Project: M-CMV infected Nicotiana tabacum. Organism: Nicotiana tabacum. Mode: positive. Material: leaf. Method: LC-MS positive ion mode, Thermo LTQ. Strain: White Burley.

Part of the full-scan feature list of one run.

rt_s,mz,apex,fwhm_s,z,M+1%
181,630.0,1.6e4,2,-,-
181,371.2,1.3e4,3,-,-
181,402.5,1.1e4,6,-,-
181,387.1,6.7e4,3,1,32
181,409.3,4.8e4,2,1,30
181,464.5,2.4e4,3,1,37
181,386.4,1.9e4,3,-,-
181,323.9,1.4e4,4,-,-
181,212.2,4.7e4,5,-,-
181,220.1,3.1e4,3,-,-
181,441.1,1.4e4,2,-,-
181,381.2,1.2e4,6,-,-
181,440.0,1.2e4,2,-,-
182,415.1,4.5e4,1,1,38
182,215.0,4.2e4,2,-,-
182,392.3,3.5e4,3,-,-
182,313.1,2.4e4,4,-,-
182,313.9,2.1e4,4,-,-
182,483.1,1.3e4,2,-,-
182,142.1,5.3e4,2,-,-
182,519.2,2.8e4,2,1,38
182,286.3,2.5e4,3,-,-
182,328.1,1.9e4,6,-,-
182,437.5,1.6e4,3,-,-
182,327.1,1.3e4,6,-,-
182,559.4,1.3e4,2,-,-
182,489.4,1.2e4,4,-,-
182,522.2,1.2e4,4,-,-
182,315.2,1.1e4,7,-,-
183,605.7,2.8e4,3,-,-
183,189.1,1.9e4,20,-,-
183,320.9,1.4e4,2,-,-
183,343.2,1.3e4,3,-,-
183,607.0,1.3e4,2,-,-
183,405.4,3.8e4,2,-,-
183,209.2,3.8e4,4,-,-
183,309.1,1.5e4,6,-,-
184,384.1,1.3e4,5,-,-
184,616.4,1.2e4,4,-,-
184,134.0,1.6e4,13,-,-
